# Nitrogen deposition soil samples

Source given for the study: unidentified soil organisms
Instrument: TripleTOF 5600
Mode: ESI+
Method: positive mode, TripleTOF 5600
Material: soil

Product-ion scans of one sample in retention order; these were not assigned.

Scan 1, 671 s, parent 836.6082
[801.5551,17%]  [786.6196,25%]  [701.6312,24%]  [701.6094,36%]  [683.6271,32%]
[665.6439,39%]  [665.6020,23%]  [665.5746,16%]  [639.5488,38%]  [509.2822,27%]
[401.3699,27%]  [401.3492,21%]  [401.3050,45%]  [401.2856,100%]  [383.2846,95%]
[239.2341,26%]  [184.0746,53%]  [136.1132,21%]

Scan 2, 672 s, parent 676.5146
[676.5155,100%]  [641.5804,13%]  [641.4156,2%]  [359.3166,5%]  [359.3019,2%]
[136.0611,32%]

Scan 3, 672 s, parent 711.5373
[711.5383,100%]  [693.6393,2%]  [666.6622,12%]  [648.6448,27%]  [384.4116,5%]
[384.3180,2%]  [383.3937,2%]

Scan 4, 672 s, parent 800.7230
[800.7340,8%]  [800.7123,15%]  [702.6110,5%]  [701.6183,64%]  [683.6028,7%]
[665.5963,100%]  [575.4886,6%]  [523.4624,15%]  [401.3588,5%]  [384.3225,30%]

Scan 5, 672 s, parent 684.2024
[684.2027,100%]  [489.0595,4%]  [429.0889,71%]  [400.9869,8%]  [355.0706,34%]
[341.0177,67%]  [324.9843,4%]  [295.1059,4%]  [281.0518,13%]  [266.9983,9%]
[221.0849,22%]  [207.0354,7%]  [147.0658,8%]  [73.0484,7%]

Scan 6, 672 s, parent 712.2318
[712.2409,100%]  [694.6351,34%]  [694.6051,17%]  [684.1971,23%]  [676.5946,17%]
[663.6647,33%]  [523.4466,20%]  [400.9784,13%]  [384.3278,17%]  [355.0583,12%]
[341.0189,85%]  [281.0466,32%]  [266.9986,47%]  [221.0815,34%]  [207.0306,25%]
[74.0985,17%]  [73.0499,24%]  [46.0676,14%]

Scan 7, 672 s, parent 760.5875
[760.5765,19%]  [701.6162,54%]  [683.6046,19%]  [665.5967,100%]  [401.3505,33%]
[384.3240,35%]  [184.0725,12%]

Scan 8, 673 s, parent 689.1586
[689.1597,100%]  [671.6182,3%]  [434.0913,6%]  [433.0829,6%]  [432.0868,10%]
[431.0916,2%]  [430.0760,5%]  [360.0623,3%]  [358.0678,5%]  [357.0774,3%]
[345.0125,6%]  [344.0159,7%]  [343.0233,6%]  [342.0224,3%]  [267.9977,2%]
[223.0826,4%]  [221.0879,4%]  [208.0311,3%]

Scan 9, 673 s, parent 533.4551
[195.0389,100%]

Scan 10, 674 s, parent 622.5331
[622.5245,100%]  [604.5545,10%]  [604.4694,39%]  [587.5079,73%]  [563.4615,38%]
[345.1486,22%]  [337.2720,22%]  [325.2676,43%]  [155.0697,5%]

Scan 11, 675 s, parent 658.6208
[658.6113,13%]  [641.5876,50%]  [640.5825,100%]  [613.5909,16%]  [613.5332,9%]
[402.3566,15%]  [401.3564,11%]  [386.3388,13%]  [385.3454,6%]  [385.3241,5%]
[384.3310,9%]  [376.3440,15%]  [375.3321,20%]  [367.2999,5%]  [359.3127,18%]
[358.3127,49%]  [309.2849,10%]  [105.0697,9%]

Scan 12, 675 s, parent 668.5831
[668.5864,75%]  [651.5695,18%]  [651.5099,13%]  [650.6441,13%]  [650.6324,10%]
[650.5782,100%]  [650.5486,17%]  [650.5197,6%]  [632.6508,10%]  [496.4313,7%]
[480.3939,13%]  [403.3729,8%]  [387.3393,17%]  [386.3377,17%]  [385.3189,19%]
[358.2997,6%]  [312.2577,5%]  [105.0703,10%]

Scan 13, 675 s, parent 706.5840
[706.5886,100%]  [671.6103,6%]  [668.5536,6%]  [647.6132,8%]  [551.5230,4%]
[551.5079,16%]  [527.5306,5%]  [527.5013,21%]  [509.4919,62%]  [299.2543,44%]
[109.1023,3%]

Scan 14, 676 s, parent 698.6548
[680.6292,50%]  [680.5899,100%]  [663.6093,63%]  [663.5801,28%]  [662.6170,42%]
[639.5907,35%]  [380.3741,5%]  [358.3200,10%]  [353.2886,5%]  [121.0995,9%]

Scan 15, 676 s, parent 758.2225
[758.2120,55%]  [740.6109,78%]  [740.5817,18%]  [739.6229,24%]  [695.6541,64%]
[685.6237,23%]  [665.5938,34%]  [603.5364,100%]  [578.5387,37%]  [577.5336,37%]
[560.5643,42%]  [415.0375,13%]  [414.3831,34%]  [401.3487,50%]  [281.0605,18%]
[281.0442,15%]  [102.1255,18%]  [74.0982,13%]

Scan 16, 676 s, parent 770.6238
[717.5680,100%]  [562.5691,35%]  [562.5512,53%]  [562.5324,35%]  [409.4053,30%]
[409.3782,60%]  [384.3263,10%]  [286.2686,25%]  [203.1811,14%]  [195.1376,7%]
[195.0053,42%]  [177.1671,30%]  [146.9851,6%]

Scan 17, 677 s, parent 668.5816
[668.5767,100%]  [650.6198,9%]  [650.5912,24%]  [650.5615,90%]  [632.5686,29%]
[616.5303,9%]  [589.5710,9%]  [549.4787,4%]  [498.4036,6%]  [480.3878,6%]
[387.3574,7%]  [387.3351,9%]  [385.3446,7%]  [385.3085,9%]  [384.3340,7%]
[276.2347,6%]  [155.1427,8%]  [46.0673,4%]

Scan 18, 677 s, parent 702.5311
[685.6237,24%]  [684.6082,23%]  [667.6125,66%]  [666.5988,100%]  [403.3693,11%]
[402.3547,20%]  [401.3527,21%]  [386.3416,24%]  [385.3304,19%]  [384.3268,30%]
[105.0695,4%]

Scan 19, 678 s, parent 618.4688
[601.3241,35%]  [601.3135,69%]  [600.5481,28%]  [600.4655,100%]  [529.2455,52%]
[521.5161,26%]  [401.2115,34%]  [397.3706,22%]  [360.2570,16%]  [354.3573,21%]
[334.2490,41%]  [329.1519,20%]  [297.2769,53%]  [291.2381,38%]  [265.2739,18%]
[201.1143,56%]  [183.0973,34%]  [147.0883,43%]

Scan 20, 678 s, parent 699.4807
[681.6115,36%]  [681.5788,16%]  [663.6425,5%]  [663.5779,100%]  [602.4885,13%]
[470.4558,23%]  [452.4645,27%]  [452.4408,25%]  [452.4193,7%]  [401.3433,41%]
[399.3339,34%]  [384.3509,4%]  [384.3260,39%]  [382.3042,14%]  [264.2741,7%]
[122.1038,5%]  [120.0797,5%]  [105.0663,9%]

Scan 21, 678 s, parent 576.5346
[576.5411,82%]  [559.2679,4%]  [558.5349,23%]  [558.5093,23%]  [382.3298,10%]
[324.2947,10%]  [290.2848,100%]  [286.2709,27%]  [273.2527,20%]  [187.0942,10%]
[133.1001,4%]  [105.0674,7%]  [96.0823,5%]

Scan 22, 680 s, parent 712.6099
[712.6000,100%]  [695.6322,11%]  [695.5637,8%]  [694.5991,74%]  [681.6388,21%]
[676.5782,7%]  [667.6705,20%]  [667.6470,13%]  [666.6585,10%]  [649.6616,28%]
[645.6268,18%]  [632.5233,8%]  [549.4834,7%]  [523.4722,22%]  [423.3613,7%]
[401.3530,10%]  [384.4048,7%]  [381.3864,9%]

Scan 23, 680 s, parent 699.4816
[699.4847,17%]  [681.6331,57%]  [681.5930,73%]  [681.4991,13%]  [663.6109,30%]
[663.5825,100%]  [663.5501,28%]  [620.4883,13%]  [583.4619,12%]  [566.4615,12%]
[470.4541,68%]  [452.4451,78%]  [417.3412,20%]  [401.3473,31%]  [399.3291,36%]
[384.3261,34%]  [382.3110,31%]  [105.0721,14%]

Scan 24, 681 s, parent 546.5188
[546.5144,45%]  [529.3690,100%]  [291.2284,8%]  [276.2638,49%]  [247.2036,11%]
[177.1079,9%]  [133.0813,13%]  [89.0590,8%]  [45.0400,5%]

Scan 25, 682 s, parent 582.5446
[582.5505,27%]  [564.5314,100%]  [546.5258,12%]  [324.3295,10%]  [306.3118,5%]
[258.2428,5%]

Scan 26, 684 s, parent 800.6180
[800.6140,44%]  [723.6730,10%]  [701.6206,41%]  [683.6252,5%]  [683.5939,12%]
[665.5878,100%]  [621.5309,4%]  [603.5496,13%]  [603.5283,16%]  [523.4636,12%]
[442.4087,4%]  [401.3516,22%]  [384.3289,24%]  [339.2901,33%]  [184.0741,15%]

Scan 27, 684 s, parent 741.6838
[741.6896,28%]  [723.6862,71%]  [723.6345,14%]  [721.3684,8%]  [682.6650,61%]
[682.6324,38%]  [664.6559,6%]  [664.6376,31%]  [646.6299,100%]  [459.4372,25%]
[442.4056,25%]  [401.3467,13%]  [384.3216,25%]  [384.3016,5%]  [382.3890,24%]
[381.3827,19%]  [364.3545,9%]  [355.2894,6%]

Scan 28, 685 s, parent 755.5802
[738.5606,76%]  [738.5220,42%]  [720.5757,14%]  [682.6716,30%]  [682.6400,100%]
[681.6468,27%]  [664.6525,62%]  [646.6409,91%]  [646.6223,32%]  [645.6243,13%]
[475.2942,45%]  [419.2361,31%]  [396.3634,20%]  [382.3763,20%]  [363.1681,97%]
[307.1303,4%]  [100.1130,8%]

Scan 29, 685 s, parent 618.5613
[601.3381,8%]  [600.4882,12%]  [600.4640,45%]  [573.3987,12%]  [411.3055,10%]
[383.1976,10%]  [352.2518,37%]  [334.2454,20%]  [334.2233,9%]  [311.2967,22%]
[291.2466,8%]  [283.2843,14%]  [283.2632,100%]  [280.2663,8%]  [201.1198,27%]
[185.1346,9%]  [124.0070,9%]  [109.0980,9%]

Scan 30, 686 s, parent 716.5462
[716.5546,70%]  [699.6088,36%]  [698.6448,41%]  [681.5732,20%]  [680.6075,25%]
[667.6172,63%]  [663.5850,30%]  [662.6351,20%]  [657.6213,20%]  [639.5940,100%]
[639.5634,66%]  [601.5252,24%]  [566.5214,18%]  [403.3569,18%]  [401.3518,50%]
[375.3227,23%]  [358.3112,64%]  [355.2979,24%]

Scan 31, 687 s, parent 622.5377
[622.5353,100%]  [569.5152,4%]  [276.2361,1%]  [276.2232,3%]

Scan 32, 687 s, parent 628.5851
[628.5925,100%]  [610.5942,6%]  [610.5735,49%]  [610.5407,12%]  [593.5181,23%]
[294.2400,24%]  [101.0613,9%]  [95.0843,2%]  [93.0739,9%]  [81.0684,2%]
[73.0297,2%]

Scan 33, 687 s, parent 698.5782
[698.5788,54%]  [690.5421,17%]  [690.5137,40%]  [681.6132,39%]  [680.6313,87%]
[662.6174,100%]  [639.5629,16%]  [619.5410,32%]  [551.4786,15%]  [425.3241,58%]
[398.3797,13%]  [397.3831,26%]  [395.2068,13%]  [380.3796,13%]  [304.2558,23%]
[296.2570,17%]  [150.0757,13%]  [80.0514,39%]

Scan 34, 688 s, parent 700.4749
[683.6146,25%]  [683.5818,7%]  [682.6006,11%]  [665.5958,100%]  [665.5495,6%]
[664.5937,29%]  [615.4932,32%]  [537.4628,4%]  [401.3527,31%]  [386.3459,5%]
[385.3349,7%]  [384.3266,36%]  [355.2980,7%]

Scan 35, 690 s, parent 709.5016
[691.6895,4%]  [691.6660,19%]  [673.6706,39%]  [664.6369,16%]  [646.6295,31%]
[641.5079,100%]  [641.4817,6%]  [608.4022,11%]  [607.4002,5%]  [551.3210,24%]
[496.2821,10%]  [409.4123,14%]  [382.3848,7%]  [381.3838,10%]  [164.1514,4%]

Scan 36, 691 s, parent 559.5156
[559.5078,100%]  [540.5575,5%]  [522.5370,5%]  [522.5138,8%]  [284.3098,1%]
[284.2900,4%]  [266.2828,10%]  [256.2595,9%]  [254.2945,5%]  [254.2765,10%]

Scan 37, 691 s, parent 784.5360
[725.4896,25%]  [685.6360,24%]  [685.6137,5%]  [667.6047,100%]  [641.5049,34%]
[601.5176,18%]  [601.4917,7%]  [524.4599,7%]  [403.3660,6%]  [401.3620,13%]
[195.0388,4%]  [122.1015,11%]  [100.1158,10%]

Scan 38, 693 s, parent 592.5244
[592.5220,100%]  [574.5463,3%]  [389.3551,7%]

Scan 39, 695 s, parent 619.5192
[619.5263,100%]  [601.4563,7%]  [522.5071,3%]  [416.3885,67%]  [398.3779,3%]
[381.2879,5%]  [374.3410,31%]  [339.2434,4%]  [334.2435,3%]  [332.2939,50%]
[297.1926,4%]  [94.0653,3%]

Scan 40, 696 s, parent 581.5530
[563.5547,100%]  [325.3239,19%]  [324.3361,7%]  [306.3120,12%]  [257.2731,5%]
[256.2671,10%]

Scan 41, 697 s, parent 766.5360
[766.5267,100%]  [749.4997,43%]  [749.4524,10%]  [748.5942,10%]  [708.6295,19%]
[708.5931,20%]  [667.6578,12%]  [666.6125,9%]  [665.6461,24%]  [649.6666,18%]
[647.6207,12%]  [645.6040,18%]  [630.5373,9%]  [577.5296,18%]  [577.4997,20%]
[332.2936,8%]  [291.2376,16%]  [102.1277,15%]

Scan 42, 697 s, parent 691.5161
[691.5077,83%]  [606.5281,10%]  [151.0619,100%]

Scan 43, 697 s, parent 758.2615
[713.6677,5%]  [695.6403,7%]  [503.1051,51%]  [429.0847,36%]  [415.0350,32%]
[400.9814,5%]  [355.0695,39%]  [341.0166,45%]  [326.9689,12%]  [299.0618,5%]
[295.1009,5%]  [281.0508,100%]  [266.9984,9%]  [221.0836,16%]  [207.0334,9%]
[147.0656,11%]  [73.0488,6%]

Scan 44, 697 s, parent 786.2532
[786.2538,100%]  [687.6329,39%]  [415.0315,23%]  [384.3150,22%]  [355.0627,50%]
[341.0165,66%]  [326.9579,20%]  [281.0525,16%]  [281.0419,28%]  [221.0882,33%]
[207.0342,27%]  [147.0741,14%]  [147.0621,5%]  [122.0989,37%]  [102.1283,64%]
[46.0664,13%]

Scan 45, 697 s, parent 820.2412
[667.5898,26%]  [80.0541,14%]  [80.0497,100%]

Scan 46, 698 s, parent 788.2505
[788.2615,72%]  [720.6240,23%]  [703.6428,9%]  [703.6202,36%]  [693.6342,27%]
[665.6151,13%]  [665.5987,13%]  [609.5411,34%]  [591.5373,100%]  [591.5134,58%]
[386.3431,13%]  [341.3045,49%]  [339.2963,57%]  [339.2699,16%]  [327.2971,20%]
[327.2867,46%]  [184.0675,16%]  [88.1116,10%]

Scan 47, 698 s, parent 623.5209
[623.5153,100%]  [589.5298,10%]  [564.4620,5%]

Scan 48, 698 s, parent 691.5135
[691.5110,76%]  [151.0607,100%]

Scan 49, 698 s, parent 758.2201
[758.2198,100%]  [503.1066,29%]  [429.0888,24%]  [415.0318,15%]  [355.0688,15%]
[341.0173,27%]  [326.9639,5%]  [295.1027,2%]  [281.0502,54%]  [267.0013,4%]
[223.0625,3%]  [221.0824,13%]  [207.0334,4%]  [147.0653,8%]  [73.0478,3%]

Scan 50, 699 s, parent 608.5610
[590.5882,5%]  [590.5472,100%]  [572.5353,36%]  [560.5236,7%]  [382.3301,11%]
[352.3166,4%]  [324.2898,4%]  [322.3075,5%]  [304.2997,77%]  [287.2727,15%]
[286.2699,15%]  [275.2771,4%]  [133.1012,6%]

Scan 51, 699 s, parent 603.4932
[603.4850,100%]  [586.5640,6%]  [563.5079,3%]  [297.2757,4%]  [263.1615,16%]
[207.0995,4%]  [177.1281,15%]

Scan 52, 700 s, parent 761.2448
[702.6203,64%]  [701.6060,8%]  [684.6136,35%]  [666.6025,100%]  [665.5928,19%]
[431.0942,12%]  [417.0384,10%]  [402.3455,15%]  [401.3517,17%]  [385.3286,21%]
[384.3248,22%]  [356.0746,11%]  [343.0107,8%]  [342.0168,13%]  [283.0479,14%]
[282.0531,23%]  [281.0514,19%]  [221.0845,8%]

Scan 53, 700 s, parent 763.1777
[763.1828,100%]  [746.3532,24%]  [703.6487,30%]  [686.6268,23%]  [668.5892,35%]
[667.5962,43%]  [666.5875,29%]  [666.5565,29%]  [416.0467,18%]  [385.3278,59%]
[346.0150,25%]  [343.0072,37%]  [285.0510,23%]  [284.0433,26%]  [283.0463,36%]
[282.0490,43%]  [281.0410,19%]  [267.0089,33%]

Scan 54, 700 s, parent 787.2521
[787.2478,100%]  [668.6002,21%]  [646.6241,4%]  [615.4564,24%]  [403.3521,10%]
[402.3556,13%]  [122.0956,8%]  [102.1267,21%]  [86.0946,9%]  [46.0662,5%]

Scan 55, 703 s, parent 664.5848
[664.5792,100%]  [647.6478,7%]  [646.6677,1%]  [646.6334,12%]  [619.5165,3%]
[608.3981,1%]  [567.5889,1%]  [552.3099,3%]  [496.2634,1%]  [495.2696,1%]
[416.4055,1%]  [401.3546,1%]  [382.3889,3%]  [381.3890,2%]  [374.3432,1%]
[365.3641,1%]  [332.2907,1%]  [190.1134,2%]

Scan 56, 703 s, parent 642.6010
[642.5980,100%]  [624.5875,66%]  [606.5807,10%]  [588.5689,4%]  [563.4608,7%]
[360.3250,6%]  [330.2954,4%]  [318.2794,3%]  [312.3259,26%]  [312.2869,3%]
[294.3145,9%]

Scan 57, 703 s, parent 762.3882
[762.3861,26%]  [745.3680,33%]  [717.6168,8%]  [703.6206,69%]  [702.6225,16%]
[685.6089,19%]  [681.5861,11%]  [667.6018,100%]  [666.5999,24%]  [663.5820,6%]
[403.3631,11%]  [402.3569,20%]  [401.3589,12%]  [386.3357,13%]  [385.3249,16%]
[384.3264,15%]  [373.1861,7%]  [283.0496,10%]

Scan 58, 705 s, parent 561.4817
[561.4863,100%]  [545.2551,52%]  [173.0806,17%]  [155.0693,11%]  [101.0627,5%]

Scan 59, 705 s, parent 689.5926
[689.5955,100%]  [672.6397,1%]  [671.6309,7%]  [654.5935,7%]  [388.3379,3%]
[387.3393,1%]  [164.0905,9%]

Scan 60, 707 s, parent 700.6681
[700.6607,25%]  [690.5317,9%]  [683.6014,35%]  [682.6268,5%]  [665.5961,100%]
[664.6116,9%]  [641.5930,60%]  [403.3671,7%]  [401.3543,34%]  [386.3426,24%]
[384.3250,48%]  [375.3372,16%]  [358.3072,23%]  [355.3059,5%]  [164.0944,4%]

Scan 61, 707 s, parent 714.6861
[714.6875,100%]  [697.6381,9%]  [697.6119,9%]  [696.6436,76%]  [669.6419,25%]
[669.6037,13%]  [485.4734,12%]  [467.4546,13%]  [466.4616,9%]  [414.3830,20%]
[414.3645,23%]  [403.3651,21%]  [387.3371,13%]  [386.3464,91%]  [384.3309,34%]
[358.3158,23%]  [105.0691,9%]  [74.0976,28%]

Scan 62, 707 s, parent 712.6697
[712.6694,85%]  [695.6603,33%]  [694.6318,21%]  [681.6534,62%]  [668.6177,9%]
[667.6413,54%]  [667.6017,100%]  [649.6606,34%]  [649.6219,40%]  [645.5876,9%]
[439.3337,15%]  [403.3582,18%]  [401.3573,21%]  [395.3204,7%]  [386.3403,50%]
[384.3166,31%]  [105.0697,11%]

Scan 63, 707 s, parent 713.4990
[695.6324,100%]  [668.6119,56%]  [649.6602,17%]  [580.4936,7%]  [484.4689,37%]
[466.4560,66%]  [431.4113,34%]  [431.3934,42%]  [414.3880,8%]  [414.3710,19%]
[410.3932,11%]  [401.3596,5%]  [401.3428,12%]  [386.3484,9%]  [385.3428,11%]
[384.3380,19%]  [354.3393,10%]  [105.0701,15%]

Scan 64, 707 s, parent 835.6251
[575.5256,6%]  [414.3701,8%]  [195.0349,100%]  [116.9688,8%]

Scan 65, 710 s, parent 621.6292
[621.6291,100%]  [603.6100,4%]  [383.4027,21%]  [366.3766,7%]  [355.3661,28%]
[352.2545,1%]  [338.3419,7%]  [327.3350,1%]  [117.1375,2%]  [100.1122,11%]

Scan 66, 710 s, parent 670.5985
[652.6104,61%]  [652.5869,100%]  [641.6007,34%]  [634.5934,13%]  [634.5710,17%]
[602.5643,63%]  [591.4797,29%]  [388.3532,13%]  [387.3508,87%]  [386.3441,77%]
[383.4172,13%]  [383.3951,13%]  [355.3664,77%]  [298.2726,12%]  [280.2666,26%]
[262.2482,28%]  [109.1000,14%]  [105.0715,17%]

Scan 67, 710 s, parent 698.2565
[698.2475,10%]  [680.6230,11%]  [680.5909,19%]  [662.6562,12%]  [644.6072,14%]
[621.6382,9%]  [619.5253,6%]  [618.5562,27%]  [509.4915,100%]  [416.3982,12%]
[398.3706,5%]  [369.1231,22%]  [295.1063,11%]  [281.0506,8%]  [221.0839,32%]
[207.0332,19%]  [147.0629,22%]  [136.1146,4%]

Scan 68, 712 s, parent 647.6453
[647.6386,100%]  [550.5688,3%]  [383.4062,20%]  [383.3867,13%]  [381.3890,15%]
[381.3686,5%]  [366.3801,11%]  [364.3576,6%]  [355.4012,3%]  [338.3456,1%]
[117.1431,3%]  [100.1141,8%]  [81.0722,1%]

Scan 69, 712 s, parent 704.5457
[704.5479,100%]  [687.6259,3%]  [686.6320,1%]  [686.5934,1%]  [669.6212,9%]
[668.6241,2%]  [668.6014,4%]  [666.5919,1%]  [403.3664,2%]  [402.3557,2%]
[388.3434,1%]  [387.3453,3%]  [386.3336,2%]  [385.3321,2%]  [164.0938,17%]

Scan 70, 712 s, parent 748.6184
[748.6221,25%]  [704.6378,8%]  [704.6119,6%]  [704.5616,11%]  [704.5409,7%]
[703.6203,62%]  [685.6414,7%]  [685.6082,13%]  [667.6014,100%]  [666.6059,7%]
[666.5808,6%]  [403.3593,11%]  [402.3573,16%]  [401.3500,10%]  [386.3359,16%]
[385.3322,22%]  [384.3343,7%]  [184.0725,17%]

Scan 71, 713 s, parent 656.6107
[656.6143,100%]  [639.5764,13%]  [638.6064,64%]  [620.6089,5%]  [620.5837,4%]
[602.5914,4%]  [358.3102,9%]  [326.3402,10%]  [312.3252,22%]  [294.3163,7%]

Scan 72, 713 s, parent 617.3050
[617.3084,100%]  [600.4614,2%]  [559.2407,3%]  [557.2283,7%]  [500.2136,4%]
[497.1793,2%]  [444.1801,1%]  [195.0370,1%]  [177.1086,1%]  [133.0856,2%]
[71.0863,1%]

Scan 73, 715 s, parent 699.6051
[681.6288,38%]  [681.5876,59%]  [663.5953,70%]  [663.5687,100%]  [645.6164,18%]
[620.5047,14%]  [619.5604,18%]  [510.4986,8%]  [401.3587,7%]  [400.3619,18%]
[399.3456,42%]  [384.3199,58%]  [221.0913,11%]

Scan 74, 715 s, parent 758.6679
[713.6730,19%]  [695.6315,100%]  [681.6105,28%]  [667.6342,31%]  [667.6183,9%]
[667.5803,37%]  [665.5953,37%]  [663.5821,49%]  [430.0941,15%]  [401.3643,52%]
[386.3446,33%]  [384.3247,28%]  [341.0200,13%]  [282.0494,12%]  [281.0441,48%]
[221.0827,7%]  [207.0263,17%]  [74.0978,42%]
